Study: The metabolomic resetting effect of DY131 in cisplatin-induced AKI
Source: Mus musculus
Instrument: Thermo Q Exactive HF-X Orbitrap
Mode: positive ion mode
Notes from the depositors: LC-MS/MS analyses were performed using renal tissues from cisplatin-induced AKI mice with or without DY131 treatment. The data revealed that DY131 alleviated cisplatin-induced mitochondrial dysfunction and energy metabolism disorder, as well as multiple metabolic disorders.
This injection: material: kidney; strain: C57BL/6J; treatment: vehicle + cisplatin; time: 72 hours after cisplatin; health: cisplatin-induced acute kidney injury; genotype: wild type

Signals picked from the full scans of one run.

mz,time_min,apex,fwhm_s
126.1,4.40,1.2e6,5
188.1,4.40,1.0e6,4
258.1,4.40,6.9e5,5
621.3,4.40,4.9e5,5
210.1,4.40,4.6e5,4
214.1,4.41,7.4e5,6
122.1,4.41,6.9e5,16
223.1,4.43,8.1e5,16
100.1,4.43,5.2e5,4
88.1,4.43,5.1e5,4
130.1,4.45,7.0e5,23
526.3,4.46,1.7e6,5
246.2,4.46,1.3e6,6
74.1,4.46,1.2e6,4
127.1,4.48,6.4e6,14
99.1,4.49,1.1e6,8
280.1,4.52,6.1e5,7
104.1,4.54,1.5e6,6
583.3,4.55,7.7e5,4
341.3,4.55,6.0e5,4
601.3,4.55,5.2e5,4
99.1,4.57,1.1e6,12
302.2,4.60,1.5e6,4
89.0,4.63,1.7e6,11
232.2,4.70,2.2e6,5
166.1,4.73,2.3e7,6
120.1,4.73,1.3e7,6
103.1,4.73,1.2e6,5
118.1,4.73,6.3e5,6
152.1,4.76,1.5e7,5
284.1,4.76,8.1e6,5
99.1,4.76,8.7e5,4
192.1,4.76,6.7e5,4
172.1,4.76,4.2e5,5
188.1,4.78,1.8e6,5
205.1,4.78,1.7e6,5
322.1,4.78,7.8e5,5
202.1,4.78,6.7e5,3
193.0,4.78,5.0e5,19
86.1,4.79,5.9e6,5
306.1,4.79,8.0e5,5
173.1,4.79,5.0e5,5
132.1,4.81,3.4e7,6
135.1,4.81,1.9e6,6
104.1,4.84,3.9e8,6
207.2,4.84,5.9e6,4
104.4,4.84,1.3e6,4
221.2,4.88,1.5e7,5
118.1,4.90,9.5e7,5
235.2,4.90,2.6e6,4
140.1,4.90,1.0e6,6
127.1,4.90,8.4e5,5
220.1,4.90,4.4e5,11
156.0,4.91,4.4e5,6
276.2,4.97,8.6e5,4
132.1,4.99,2.0e7,6
86.1,4.99,5.4e6,6
116.1,4.99,4.2e5,4
165.1,5.00,1.4e6,26
99.1,5.00,5.8e5,21
112.1,5.00,4.9e5,21
186.1,5.00,4.3e5,5
117.1,5.02,4.5e5,7
130.1,5.05,2.9e6,16
218.1,5.05,2.7e6,4
282.1,5.07,6.3e6,5
181.0,5.13,5.1e6,23
136.1,5.13,2.8e6,13
222.1,5.13,1.6e6,23
150.1,5.14,7.2e6,6
133.0,5.14,1.3e6,6
288.1,5.19,1.2e6,5
203.1,5.22,5.1e5,3
162.1,5.24,8.3e6,8
102.1,5.24,4.0e6,15
116.1,5.24,5.1e5,9
84.0,5.24,4.5e5,9
120.1,5.25,2.9e7,15
176.2,5.25,3.1e6,5
171.1,5.25,8.0e5,8
126.0,5.28,2.1e8,4
137.1,5.28,4.0e7,5
167.0,5.28,2.2e7,4
251.0,5.28,1.4e7,4
143.1,5.28,3.9e6,4
501.1,5.28,2.2e6,4
626.1,5.28,2.2e6,4
108.0,5.28,1.8e6,4
376.0,5.28,1.4e6,4
876.1,5.28,9.5e5,4
751.1,5.28,8.7e5,4
125.6,5.28,4.6e5,4
276.1,5.30,8.0e5,5
187.0,5.30,6.8e5,4
113.0,5.30,6.0e5,4
246.0,5.30,5.7e5,5
226.1,5.33,7.3e5,4
395.0,5.34,4.5e5,8
212.1,5.36,1.6e6,5
118.1,5.39,2.0e7,6
229.2,5.39,9.1e6,5
203.1,5.39,2.4e6,5
276.2,5.39,9.9e5,4
318.2,5.39,7.2e5,4
244.1,5.39,6.1e5,5
219.0,5.39,4.3e5,6
72.1,5.39,4.2e5,5
141.1,5.42,1.8e7,4
95.1,5.42,2.7e6,4
182.1,5.44,4.0e6,5
204.1,5.45,7.1e7,4
262.2,5.45,1.8e6,5
241.2,5.45,1.6e6,5
85.0,5.45,1.1e6,4
188.1,5.50,1.5e6,12
116.1,5.51,4.6e7,4
192.0,5.55,4.1e6,4
194.0,5.55,5.6e5,6
84.9,5.56,3.6e6,6
86.9,5.56,1.5e6,5
430.9,5.58,3.5e6,3
182.9,5.58,6.1e5,6
136.9,5.61,1.0e8,5
234.9,5.61,5.5e7,5
332.9,5.61,4.3e7,5
528.8,5.61,8.9e6,4
430.9,5.61,8.2e6,3
626.8,5.61,7.8e6,4
628.8,5.61,4.0e6,4
530.8,5.61,3.4e6,4
432.9,5.61,2.9e6,5
724.8,5.61,2.2e6,4
290.9,5.61,1.9e6,7
822.8,5.61,1.5e6,4
726.8,5.61,1.3e6,4
336.9,5.61,1.2e6,5
666.8,5.61,1.0e6,5
920.7,5.61,9.9e5,4
824.8,5.61,9.7e5,4
764.7,5.61,9.6e5,5
96.9,5.61,9.2e5,10
922.8,5.61,7.3e5,4
238.9,5.61,7.1e5,5
668.8,5.61,6.5e5,5
140.9,5.61,6.2e5,5
766.7,5.61,6.0e5,5
862.7,5.61,5.9e5,5
864.7,5.61,5.6e5,5
962.7,5.61,4.8e5,5
1018.7,5.61,4.8e5,4
960.7,5.61,4.6e5,5
434.9,5.61,4.4e5,4
176.9,5.62,1.8e7,8
94.9,5.62,6.0e6,10
178.9,5.62,3.5e6,8
372.8,5.62,1.6e6,5
470.8,5.62,8.0e5,5
292.9,5.62,5.1e5,6
374.8,5.62,4.9e5,6
568.8,5.62,4.8e5,5
286.1,5.70,1.3e6,5
248.1,5.71,3.4e7,4
104.1,5.71,3.3e6,13
102.1,5.71,1.7e6,13
181.0,5.71,1.4e6,30
222.1,5.71,5.0e5,30
120.1,5.73,1.1e7,11
218.1,5.74,5.0e6,4
204.1,5.76,5.2e6,7
118.1,5.77,6.5e5,27
131.1,5.79,2.0e6,5
205.1,5.81,6.5e5,8
230.1,5.82,5.1e5,5
151.1,5.85,6.6e6,5
76.1,5.85,5.2e6,6
85.1,5.87,2.5e6,5
283.1,5.89,1.1e6,5
146.1,5.89,4.7e5,7
245.1,5.90,2.7e6,5
184.1,5.90,7.8e5,5
187.1,5.93,5.5e5,4
126.1,5.95,6.7e6,8
109.1,5.95,2.0e6,6
132.1,5.95,1.1e6,5
160.1,5.95,4.7e5,13
130.1,5.97,1.0e6,17
292.2,5.98,1.0e6,5
111.1,6.04,5.2e5,15
110.0,6.06,2.9e6,4
198.1,6.06,9.2e5,5
103.1,6.06,4.8e5,6
360.2,6.08,1.6e6,4
174.1,6.08,6.6e5,11
316.2,6.08,6.0e5,4
104.1,6.09,1.7e6,6
260.1,6.09,7.9e5,4
346.2,6.09,6.3e5,4
469.1,6.09,4.7e5,4
116.1,6.11,1.1e6,4
275.2,6.11,6.7e5,4
99.1,6.11,5.2e5,4
247.1,6.12,1.6e6,3
265.1,6.12,1.0e6,5
122.1,6.12,4.9e5,7
263.1,6.14,5.7e6,3
132.1,6.15,1.8e8,4
285.1,6.15,4.7e6,4
114.1,6.15,1.2e6,5
170.0,6.15,1.1e6,5
154.1,6.17,7.5e7,4
176.0,6.17,4.8e7,4
136.0,6.17,2.7e7,4
258.0,6.17,7.3e6,4
340.0,6.17,4.6e6,3
307.1,6.17,3.0e6,3
216.0,6.17,1.9e6,4
422.0,6.17,1.5e6,3
217.1,6.17,1.4e6,4
298.0,6.17,1.3e6,4
195.1,6.17,1.2e6,3
482.1,6.17,1.0e6,4
282.0,6.17,6.9e5,4
105.0,6.18,6.5e7,4
269.0,6.18,6.5e7,4
187.0,6.18,5.6e7,4
129.0,6.18,3.1e7,5
146.0,6.18,1.5e7,4
351.0,6.18,1.3e7,4
433.0,6.18,9.8e6,4
293.0,6.18,8.7e6,4
227.0,6.18,7.5e6,4
515.0,6.18,6.0e6,4
375.0,6.18,3.8e6,4
597.0,6.18,3.1e6,4
539.0,6.18,2.6e6,4
457.0,6.18,2.5e6,4
621.0,6.18,1.7e6,4
266.1,6.20,2.5e6,3
250.9,6.20,2.3e6,5
200.1,6.20,1.4e6,3
316.9,6.20,1.2e6,4
333.0,6.20,1.2e6,4
398.9,6.20,1.2e6,4
345.1,6.20,1.0e6,5
480.9,6.20,8.4e5,4
415.0,6.20,6.6e5,3
497.0,6.20,6.0e5,4
211.0,6.20,4.9e5,4
184.1,6.21,2.6e7,4
234.9,6.21,8.0e5,6
125.0,6.21,4.4e5,4
274.9,6.23,8.0e5,4
102.1,6.23,7.7e5,4
168.9,6.23,6.0e5,5
162.1,6.24,1.6e8,5
118.1,6.26,2.1e6,5
203.1,6.26,7.0e5,5
261.1,6.26,4.5e5,4
120.1,6.27,3.0e6,10
230.1,6.29,9.9e5,4
125.1,6.31,6.4e5,7
146.1,6.32,2.4e6,5
144.1,6.32,2.4e6,4
362.2,6.35,2.9e6,5
181.0,6.35,7.5e5,100
129.1,6.37,3.3e6,4
190.1,6.38,6.8e5,7
117.1,6.40,2.1e7,4
99.1,6.40,2.9e6,4
176.1,6.40,8.8e5,6
256.1,6.41,6.5e5,7
214.1,6.43,4.4e5,8
90.1,6.45,2.9e6,4
241.1,6.45,7.8e5,3
263.1,6.46,1.6e6,5
246.1,6.46,5.9e5,8
276.1,6.46,5.4e5,4
111.1,6.46,5.1e5,17
229.2,6.48,6.0e6,5
148.0,6.48,1.3e6,7
393.2,6.49,1.9e6,4
406.1,6.49,1.0e6,5
362.2,6.49,5.2e5,4
136.1,6.51,2.2e6,18
217.1,6.51,1.3e6,4
174.1,6.51,5.9e5,17
104.1,6.54,9.9e6,4
86.1,6.54,2.3e6,4
87.0,6.54,2.1e6,4
314.2,6.54,1.4e6,4
302.2,6.54,1.1e6,5
123.1,6.56,9.5e5,20
255.1,6.56,4.5e5,14
360.2,6.57,3.5e6,5
316.2,6.57,3.1e6,5
318.2,6.57,1.7e6,4
258.1,6.57,7.0e5,4
231.2,6.57,6.8e5,4
147.1,6.59,6.0e7,6
130.0,6.59,3.6e7,6
84.0,6.59,7.2e6,6
169.1,6.59,5.6e6,6
171.1,6.59,3.7e6,6
185.0,6.59,1.5e6,7
244.1,6.59,1.1e6,5
101.1,6.59,1.0e6,7
261.1,6.59,1.0e6,5
191.0,6.59,7.6e5,6
214.1,6.60,1.3e6,10
283.1,6.60,8.2e5,5
299.1,6.60,5.4e5,5
146.1,6.62,2.0e7,5
358.2,6.62,7.0e5,6
199.0,6.62,6.6e5,4
228.1,6.63,1.4e6,14
106.0,6.63,8.6e5,8
361.2,6.65,1.1e6,4
176.1,6.66,4.6e6,4
175.1,6.68,3.3e6,4
133.1,6.68,1.7e6,6
302.2,6.68,8.1e5,4
304.2,6.69,1.0e8,5
170.1,6.71,1.3e6,5
160.1,6.74,1.3e8,4
258.1,6.75,4.0e8,4
515.2,6.77,3.9e7,3
259.1,6.77,3.5e7,5
104.1,6.77,1.2e7,5
184.1,6.77,4.3e6,5
772.3,6.77,2.3e6,4
125.0,6.77,1.4e6,5
257.0,6.77,8.6e5,6
483.2,6.77,6.4e5,5
166.0,6.77,4.9e5,5
99.0,6.77,4.8e5,5
794.3,6.78,9.1e5,5
226.1,6.80,6.7e6,6
537.2,6.80,2.7e6,6
280.1,6.81,1.1e7,6
296.1,6.81,2.7e6,4
189.1,6.81,1.6e6,5
336.1,6.81,9.4e5,4
346.2,6.81,6.7e5,3
221.0,6.81,6.1e5,4
120.1,6.81,5.8e5,36
302.2,6.83,3.5e6,4
288.1,6.83,2.4e6,4
132.1,6.83,1.2e6,9
195.1,6.83,7.6e5,7
334.2,6.84,5.4e6,4
147.1,6.84,3.9e6,5
203.1,6.84,1.7e6,3
244.1,6.84,1.1e6,4
365.1,6.84,7.0e5,3
248.1,6.88,7.5e6,4
270.1,6.88,7.6e5,4
216.1,6.89,2.4e7,4
332.2,6.89,8.5e6,4
238.0,6.89,1.8e6,5
176.1,6.89,1.3e6,6
198.1,6.89,1.1e6,4
159.1,6.89,8.1e5,7
255.1,6.89,7.4e5,5
431.1,6.89,7.4e5,4
234.1,6.91,6.1e5,4
348.2,6.91,4.6e5,5
290.2,6.94,1.4e8,4
326.1,6.94,7.8e5,5
348.1,6.94,5.2e5,5
198.0,6.97,5.6e5,4
148.1,6.98,1.3e8,5
130.0,6.98,2.6e7,5
84.0,6.98,1.5e7,5
102.1,6.98,6.5e6,5
171.1,6.98,2.4e6,5
154.1,6.98,9.0e5,5
786.2,6.98,7.2e5,4
332.2,7.01,3.0e6,4
262.1,7.01,1.7e6,5
378.2,7.01,6.2e5,4
276.1,7.03,4.6e7,4
175.1,7.03,1.9e6,4
304.2,7.04,2.9e6,4
174.1,7.06,1.1e6,5
252.1,7.06,4.7e5,12
202.1,7.06,4.4e5,5
334.2,7.07,7.9e7,3
176.1,7.10,3.8e6,4
134.0,7.10,2.7e6,6
247.1,7.10,8.1e5,4
170.1,7.12,3.5e6,34
229.1,7.14,7.4e5,16
242.1,7.15,1.2e7,4
219.1,7.15,1.2e6,4
384.1,7.15,5.8e5,4
264.1,7.15,4.7e5,4
256.1,7.15,4.4e5,7
162.1,7.17,1.5e7,5
222.1,7.17,5.6e6,5
144.1,7.17,3.8e6,5
